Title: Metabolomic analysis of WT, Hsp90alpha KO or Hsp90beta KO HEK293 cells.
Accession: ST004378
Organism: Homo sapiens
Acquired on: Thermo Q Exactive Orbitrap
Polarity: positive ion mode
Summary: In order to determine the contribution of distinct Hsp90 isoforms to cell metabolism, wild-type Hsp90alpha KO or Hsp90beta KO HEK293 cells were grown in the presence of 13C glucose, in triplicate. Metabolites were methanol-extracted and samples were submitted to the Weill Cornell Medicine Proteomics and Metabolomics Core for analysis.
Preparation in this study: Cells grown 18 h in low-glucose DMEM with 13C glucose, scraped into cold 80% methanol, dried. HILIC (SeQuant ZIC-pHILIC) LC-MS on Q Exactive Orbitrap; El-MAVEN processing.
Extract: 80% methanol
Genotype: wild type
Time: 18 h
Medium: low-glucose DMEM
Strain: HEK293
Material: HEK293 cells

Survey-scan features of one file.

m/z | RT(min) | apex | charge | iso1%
343.060 | 7.54 | 1.2e5 | - | -
221.092 | 7.54 | 1.0e5 | - | -
204.134 | 7.54 | 9.6e4 | - | -
139.018 | 7.54 | 8.1e4 | - | -
199.039 | 7.54 | 6.2e4 | - | -
183.061 | 7.54 | 4.9e4 | - | -
205.107 | 7.54 | 4.5e4 | - | -
492.111 | 7.54 | 4.4e4 | - | -
273.075 | 7.54 | 4.2e4 | - | -
242.052 | 7.54 | 4.1e4 | - | -
292.027 | 7.54 | 3.4e4 | - | -
397.077 | 7.54 | 3.3e4 | - | -
150.072 | 7.54 | 3.1e4 | - | -
172.116 | 7.54 | 3.0e4 | - | -
267.058 | 7.56 | 3.5e5 | 1 | 11
311.034 | 7.56 | 1.6e5 | - | -
270.008 | 7.56 | 6.7e4 | - | -
276.025 | 7.56 | 4.4e4 | - | -
203.081 | 7.56 | 3.9e4 | - | -
229.031 | 7.56 | 3.8e4 | - | -
234.046 | 7.56 | 3.7e4 | - | -
152.047 | 7.56 | 3.5e4 | - | -
352.011 | 7.59 | 4.7e4 | - | -
441.041 | 7.59 | 3.7e4 | - | -
251.980 | 7.59 | 3.5e4 | - | -
349.073 | 7.59 | 3.5e4 | - | -
175.086 | 7.59 | 3.4e4 | - | -
206.040 | 7.61 | 2.1e5 | - | -
254.030 | 7.61 | 1.1e5 | - | -
203.102 | 7.61 | 7.6e4 | - | -
282.119 | 7.61 | 7.6e4 | - | -
206.112 | 7.61 | 7.4e4 | - | -
371.055 | 7.61 | 5.0e4 | - | -
314.009 | 7.61 | 4.6e4 | - | -
289.041 | 7.61 | 3.6e4 | - | -
135.075 | 7.61 | 3.3e4 | - | -
186.076 | 7.61 | 3.0e4 | - | -
158.117 | 7.63 | 6.2e4 | - | -
234.014 | 7.63 | 4.9e4 | - | -
336.033 | 7.63 | 3.0e4 | - | -
188.054 | 7.67 | 2.6e5 | 1 | 8
184.045 | 7.67 | 4.1e4 | - | -
134.081 | 7.67 | 3.0e4 | - | -
127.050 | 7.67 | 2.9e4 | - | -
105.074 | 7.69 | 3.3e4 | - | -
204.028 | 7.69 | 3.2e4 | - | -
203.139 | 7.71 | 6.4e4 | - | -
160.133 | 7.71 | 6.2e4 | - | -
230.186 | 7.71 | 5.1e4 | - | -
428.204 | 7.71 | 3.9e4 | - | -
166.072 | 7.73 | 3.1e5 | - | -
138.013 | 7.73 | 6.8e4 | - | -
236.038 | 7.75 | 9.8e4 | - | -
100.039 | 7.75 | 3.7e4 | - | -
247.004 | 7.75 | 3.1e4 | - | -
128.953 | 7.78 | 2.5e5 | - | -
262.981 | 7.78 | 7.0e4 | - | -
179.994 | 7.78 | 5.3e4 | - | -
113.107 | 7.78 | 3.9e4 | - | -
164.930 | 7.78 | 3.1e4 | - | -
144.927 | 7.78 | 2.7e4 | - | -
148.097 | 7.80 | 3.2e5 | 1 | 7
135.003 | 7.80 | 1.6e5 | - | -
224.128 | 7.80 | 1.4e5 | 1 | 13
144.102 | 7.80 | 9.3e4 | - | -
292.992 | 7.80 | 7.2e4 | - | -
239.048 | 7.80 | 4.0e4 | - | -
180.978 | 7.80 | 3.9e4 | - | -
238.987 | 7.80 | 3.5e4 | - | -
277.014 | 7.80 | 3.3e4 | - | -
197.960 | 7.80 | 2.8e4 | - | -
296.002 | 7.80 | 2.8e4 | - | -
217.118 | 7.82 | 1.2e5 | - | -
252.015 | 7.82 | 1.1e5 | - | -
225.029 | 7.82 | 9.7e4 | - | -
255.025 | 7.82 | 3.8e4 | - | -
162.112 | 7.82 | 2.8e4 | - | -
224.979 | 7.82 | 2.7e4 | - | -
187.108 | 7.84 | 2.9e5 | 1 | 9
130.162 | 7.84 | 6.1e4 | - | -
320.039 | 7.86 | 4.5e4 | - | -
157.061 | 7.86 | 2.9e4 | - | -
228.098 | 7.88 | 1.5e5 | - | -
192.024 | 7.88 | 6.6e4 | - | -
202.043 | 7.88 | 3.5e4 | - | -
244.053 | 7.88 | 3.2e4 | - | -
184.003 | 7.88 | 3.2e4 | - | -
304.061 | 7.88 | 2.9e4 | - | -
279.063 | 7.90 | 1.9e5 | - | -
263.085 | 7.90 | 1.3e5 | 1 | 11
194.117 | 7.90 | 9.0e4 | - | -
240.109 | 7.90 | 8.3e4 | - | -
377.097 | 7.90 | 4.1e4 | - | -
216.123 | 7.90 | 3.0e4 | - | -
361.119 | 7.90 | 2.9e4 | - | -
238.036 | 7.90 | 2.7e4 | - | -
282.037 | 7.92 | 3.9e4 | - | -
396.195 | 7.92 | 3.8e4 | - | -
162.050 | 7.94 | 3.4e5 | 1 | 6
314.138 | 7.94 | 3.2e5 | 1 | 25
257.080 | 7.94 | 2.3e5 | 1 | 12
241.103 | 7.94 | 1.9e5 | 1 | 14
336.120 | 7.94 | 1.2e5 | 1 | 29
262.091 | 7.94 | 1.1e5 | - | -
333.133 | 7.94 | 1.1e5 | - | -
238.086 | 7.94 | 6.4e4 | - | -
320.143 | 7.94 | 4.8e4 | - | -
390.191 | 7.94 | 4.1e4 | - | -
216.054 | 7.94 | 3.2e4 | - | -
355.115 | 7.94 | 3.1e4 | - | -
432.139 | 7.94 | 3.1e4 | - | -
394.180 | 7.96 | 8.0e4 | - | -
410.157 | 7.96 | 7.8e4 | - | -
374.213 | 7.96 | 7.5e4 | - | -
317.155 | 7.96 | 7.3e4 | - | -
334.104 | 7.96 | 7.2e4 | - | -
353.099 | 7.96 | 6.5e4 | - | -
298.161 | 7.96 | 5.6e4 | - | -
258.039 | 7.96 | 5.4e4 | - | -
299.095 | 7.96 | 4.3e4 | - | -
279.112 | 7.96 | 3.7e4 | - | -
356.074 | 7.96 | 3.2e4 | - | -
416.161 | 7.96 | 2.7e4 | - | -
116.066 | 7.98 | 3.4e5 | - | -
372.198 | 7.98 | 1.5e5 | 1 | 28
388.175 | 7.98 | 1.1e5 | - | -
408.141 | 7.98 | 7.6e4 | - | -
296.145 | 7.98 | 5.7e4 | - | -
116.063 | 8.00 | 1.6e5 | - | -
331.117 | 8.00 | 1.3e5 | - | -
392.164 | 8.00 | 8.8e4 | - | -
112.191 | 8.00 | 8.4e4 | - | -
153.066 | 8.00 | 5.4e4 | - | -
333.056 | 8.00 | 3.8e4 | - | -
129.066 | 8.00 | 3.3e4 | - | -
149.023 | 8.00 | 3.2e4 | - | -
314.129 | 8.00 | 2.9e4 | - | -
351.082 | 8.00 | 2.9e4 | - | -
386.160 | 8.02 | 2.8e5 | 1 | 18
159.113 | 8.02 | 2.7e5 | 1 | 11
370.182 | 8.02 | 1.6e5 | 1 | 40
116.057 | 8.02 | 1.0e5 | - | -
87.383 | 8.02 | 8.5e4 | - | -
120.154 | 8.02 | 8.5e4 | - | -
271.096 | 8.02 | 6.4e4 | - | -
267.058 | 8.02 | 4.7e4 | - | -
176.070 | 8.02 | 3.8e4 | - | -
354.058 | 8.02 | 3.5e4 | - | -
156.102 | 8.04 | 2.1e5 | - | -
80.948 | 8.04 | 7.8e4 | - | -
96.081 | 8.04 | 6.7e4 | - | -
428.107 | 8.04 | 5.9e4 | - | -
110.060 | 8.04 | 5.7e4 | - | -
122.277 | 8.04 | 5.0e4 | - | -
186.087 | 8.04 | 4.7e4 | - | -
158.385 | 8.04 | 4.0e4 | - | -
241.085 | 8.04 | 2.7e4 | - | -
114.106 | 8.06 | 2.8e5 | - | -
117.076 | 8.06 | 1.9e5 | - | -
406.125 | 8.06 | 1.7e5 | 1 | 27
390.148 | 8.06 | 1.6e5 | 1 | 34
483.229 | 8.06 | 1.3e5 | 1 | 43
269.080 | 8.06 | 1.1e5 | - | -
155.557 | 8.06 | 9.3e4 | - | -
505.211 | 8.06 | 9.0e4 | - | -
521.189 | 8.06 | 7.8e4 | - | -
275.097 | 8.06 | 7.5e4 | - | -
447.139 | 8.06 | 6.4e4 | - | -
161.605 | 8.06 | 5.3e4 | - | -
318.623 | 8.06 | 5.0e4 | 2 | 42
241.154 | 8.06 | 5.0e4 | - | -
584.184 | 8.06 | 4.2e4 | - | -
499.207 | 8.08 | 2.2e5 | 1 | 24
87.384 | 8.08 | 1.6e5 | - | -
250.107 | 8.08 | 1.2e5 | - | -
297.079 | 8.08 | 1.0e5 | - | -
189.097 | 8.08 | 8.6e4 | - | -
535.184 | 8.08 | 8.1e4 | - | -
133.076 | 8.08 | 7.6e4 | - | -
193.579 | 8.08 | 7.3e4 | - | -
614.270 | 8.08 | 6.8e4 | - | -
428.187 | 8.08 | 5.6e4 | - | -
245.012 | 8.08 | 5.1e4 | - | -
412.130 | 8.08 | 5.1e4 | - | -
332.088 | 8.08 | 5.0e4 | - | -
598.292 | 8.08 | 4.6e4 | - | -
172.133 | 8.08 | 4.4e4 | - | -
181.163 | 8.08 | 4.1e4 | - | -
120.084 | 8.10 | 3.6e5 | - | -
231.134 | 8.10 | 3.0e5 | - | -
107.967 | 8.10 | 2.2e5 | - | -
154.026 | 8.10 | 1.6e5 | - | -
327.158 | 8.10 | 1.6e5 | - | -
329.101 | 8.10 | 1.3e5 | - | -
562.203 | 8.10 | 1.2e5 | - | -
332.076 | 8.10 | 1.2e5 | - | -
148.993 | 8.10 | 9.5e4 | - | -
307.639 | 8.10 | 9.2e4 | - | -
313.125 | 8.10 | 9.2e4 | - | -
308.140 | 8.10 | 8.6e4 | - | -
